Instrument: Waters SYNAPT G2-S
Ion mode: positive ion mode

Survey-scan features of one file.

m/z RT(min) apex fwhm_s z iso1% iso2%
538.161 14.36 3.4e2 7 - - -
827.643 14.36 3.1e2 18 - - -
779.144 14.36 3.0e2 15 - - -
789.627 14.36 3.0e2 11 - - -
614.175 14.38 4.1e2 4 - - -
792.694 14.38 3.3e2 14 - - -
589.508 14.38 3.1e2 24 - - -
828.641 14.38 3.1e2 8 - - -
813.624 14.38 3.0e2 10 - - -
807.711 14.38 2.8e2 16 - - -
683.574 14.38 2.7e2 7 - - -
766.677 14.38 2.6e2 17 1 71 -
278.095 14.38 2.4e2 17 - - -
152.068 14.38 2.3e2 19 - - -
549.478 14.39 4.1e2 16 - - -
761.584 14.39 2.9e2 33 - - -
637.294 14.39 2.4e2 13 - - -
709.589 14.39 2.4e2 14 - - -
815.632 14.41 5.5e2 6 - - -
802.584 14.41 3.7e2 33 - - -
668.603 14.41 3.2e2 16 - - -
811.736 14.41 2.8e2 27 - - -
316.079 14.41 2.6e2 20 - - -
835.734 14.41 2.6e2 6 - - -
780.692 14.43 3.5e2 21 - - -
267.995 14.43 3.0e2 44 - - -
528.502 14.43 2.7e2 14 - - -
793.697 14.43 2.6e2 12 - - -
371.095 14.43 2.6e2 18 - - -
769.694 14.43 2.6e2 25 - - -
389.388 14.43 2.5e2 13 - - -
767.518 14.45 5.4e2 14 - - -
283.043 14.45 5.1e2 47 - - -
795.711 14.45 4.8e2 20 - - -
287.088 14.45 4.6e2 9 - - -
760.577 14.46 5.1e2 28 - - -
803.632 14.46 4.3e2 13 - - -
809.729 14.46 4.2e2 19 - - -
704.504 14.46 4.1e2 19 - - -
781.696 14.46 3.4e2 11 - - -
816.595 14.46 3.1e2 39 - - -
328.958 14.46 2.3e2 10 - - -
653.562 14.46 2.3e2 15 - - -
768.690 14.48 5.5e2 16 - - -
752.628 14.48 3.8e2 9 - - -
831.678 14.48 3.2e2 13 - - -
789.618 14.48 3.2e2 34 1 69 -
523.463 14.48 3.2e2 18 - - -
825.757 14.48 3.1e2 28 - - -
474.994 14.48 3.1e2 25 - - -
537.476 14.48 2.8e2 24 - - -
505.094 14.48 2.6e2 12 - - -
815.581 14.50 3.6e2 12 - - -
371.057 14.50 3.2e2 45 - - -
439.168 14.50 3.1e2 7 - - -
350.108 14.50 3.0e2 8 - - -
575.494 14.50 2.7e2 14 - - -
668.549 14.50 2.7e2 12 - - -
786.600 14.51 4.8e2 7 - - -
324.980 14.51 4.5e2 14 - - -
841.662 14.51 4.0e2 8 - - -
849.753 14.51 3.7e2 23 - - -
846.739 14.51 3.5e2 32 1 63 -
327.960 14.51 3.3e2 37 - - -
804.636 14.51 3.0e2 29 - - -
729.546 14.51 3.0e2 11 - - -
489.047 14.54 5.3e2 30 - - -
849.761 14.54 5.1e2 17 - - -
844.669 14.54 4.9e2 32 1 72 -
780.136 14.54 3.9e2 47 - - -
818.654 14.54 3.3e2 14 - - -
512.406 14.54 2.9e2 26 - - -
746.546 14.54 2.9e2 17 - - -
746.591 14.54 2.9e2 12 - - -
420.233 14.54 2.8e2 32 - - -
813.673 14.54 2.5e2 13 - - -
825.682 14.54 2.3e2 6 - - -
841.711 14.54 2.3e2 12 - - -
744.581 14.56 5.0e2 15 - - -
848.761 14.56 4.7e2 22 - - -
212.234 14.56 3.4e2 12 - - -
519.131 14.56 3.3e2 9 - - -
393.241 14.56 3.2e2 8 - - -
690.182 14.56 3.2e2 12 - - -
783.710 14.56 3.1e2 17 - - -
823.751 14.56 3.1e2 14 - - -
787.664 14.56 2.5e2 7 - - -
237.073 14.58 2.4e2 15 - - -
800.619 14.59 5.2e2 10 - - -
604.526 14.59 3.1e2 39 - - -
802.618 14.59 2.3e2 7 - - -
802.601 14.61 3.0e2 11 - - -
707.115 14.61 3.0e2 30 - - -
746.555 14.61 2.9e2 6 - - -
291.989 14.61 2.7e2 58 - - -
399.244 14.61 2.7e2 23 - - -
556.429 14.61 2.5e2 8 - - -
696.635 14.61 2.3e2 12 - - -
401.209 14.63 5.3e2 34 - - -
811.744 14.63 3.9e2 22 - - -
823.732 14.63 3.0e2 9 - - -
838.757 14.63 2.4e2 10 - - -
472.442 14.63 2.3e2 14 - - -
778.644 14.65 4.6e2 11 - - -
834.741 14.65 3.9e2 22 1 53 -
781.129 14.65 3.6e2 8 - - -
816.638 14.65 3.5e2 26 - - -
801.683 14.65 3.0e2 17 - - -
786.593 14.66 5.2e2 9 - - -
800.231 14.66 4.8e2 31 - - -
577.504 14.66 4.0e2 16 - - -
818.657 14.66 3.9e2 14 - - -
371.093 14.66 3.3e2 22 - - -
653.566 14.66 2.7e2 5 - - -
248.054 14.66 2.5e2 46 - - -
741.474 14.66 2.5e2 5 - - -
618.337 14.66 2.3e2 13 - - -
505.083 14.66 2.2e2 8 - - -
832.669 14.68 3.4e2 30 - - -
760.548 14.68 2.9e2 12 - - -
551.492 14.70 4.8e2 22 - - -
744.534 14.70 4.3e2 6 - - -
779.139 14.70 4.3e2 14 - - -
687.551 14.70 4.0e2 49 - - -
760.571 14.70 3.5e2 18 - - -
335.334 14.70 3.0e2 46 - - -
763.217 14.71 4.2e2 24 - - -
363.303 14.71 3.4e2 21 - - -
663.438 14.71 2.5e2 22 - - -
424.194 14.71 2.3e2 36 - - -
625.539 14.73 3.4e2 11 - - -
838.768 14.73 3.1e2 50 - - -
536.601 14.73 2.3e2 8 - - -
729.541 14.75 2.6e2 13 - - -
815.635 14.77 3.8e2 17 - - -
703.538 14.77 3.2e2 16 - - -
659.966 14.77 2.3e2 13 - - -
615.444 14.77 2.3e2 17 - - -
815.693 14.78 3.0e2 31 - - -
473.123 14.78 2.8e2 11 - - -
637.454 14.78 2.6e2 17 - - -
842.615 14.78 2.6e2 19 - - -
223.060 14.78 2.3e2 27 - - -
808.719 14.81 4.8e2 14 - - -
136.059 14.81 4.3e2 21 - - -
829.709 14.81 4.3e2 30 - - -
801.581 14.81 3.7e2 8 - - -
746.560 14.81 3.5e2 23 - - -
247.036 14.81 3.0e2 25 - - -
363.365 14.81 3.0e2 23 - - -
664.447 14.81 2.8e2 19 - - -
344.108 14.81 2.7e2 22 - - -
325.268 14.81 2.7e2 8 - - -
395.158 14.81 2.5e2 15 - - -
329.099 14.81 2.3e2 20 - - -
841.714 14.81 2.2e2 5 - - -
845.688 14.83 5.3e2 12 1 70 -
338.334 14.83 5.1e2 38 - - -
781.132 14.83 4.1e2 10 - - -
577.115 14.83 3.4e2 49 - - -
431.080 14.83 3.2e2 25 - - -
788.601 14.83 3.0e2 13 - - -
705.520 14.83 2.2e2 11 - - -
745.544 14.85 3.5e2 9 - - -
261.073 14.85 3.0e2 14 - - -
272.090 14.85 2.3e2 19 - - -
729.550 14.86 3.3e2 16 - - -
334.135 14.86 2.9e2 8 - - -
694.606 14.86 2.7e2 29 - - -
838.781 14.86 2.7e2 8 - - -
844.677 14.86 2.2e2 5 - - -
779.135 14.88 5.4e2 12 1 72 -
825.759 14.88 4.2e2 11 - - -
283.082 14.88 4.1e2 19 - - -
816.598 14.88 4.0e2 19 - - -
838.225 14.88 3.0e2 26 - - -
849.761 14.88 3.0e2 10 - - -
323.344 14.90 4.2e2 46 - - -
767.497 14.90 3.2e2 18 - - -
678.568 14.90 2.6e2 6 - - -
308.020 14.90 2.6e2 12 - - -
839.773 14.90 2.6e2 11 - - -
578.649 14.91 5.5e2 50 - - -
528.502 14.91 5.0e2 32 - - -
403.098 14.91 3.3e2 8 - - -
815.624 14.91 2.7e2 7 - - -
689.506 14.91 2.5e2 16 - - -
707.113 14.93 4.6e2 11 - - -
696.632 14.93 3.0e2 12 - - -
526.420 14.93 2.7e2 34 - - -
775.564 14.93 2.4e2 9 - - -
842.622 14.93 2.3e2 23 - - -
765.622 14.95 4.8e2 5 - - -
738.614 14.95 4.5e2 10 - - -
230.136 14.95 3.0e2 14 - - -
402.214 14.95 2.6e2 8 - - -
147.008 14.95 2.3e2 54 - - -
753.627 14.95 2.3e2 12 - - -
385.137 14.97 4.7e2 23 - - -
430.078 14.97 4.3e2 10 - - -
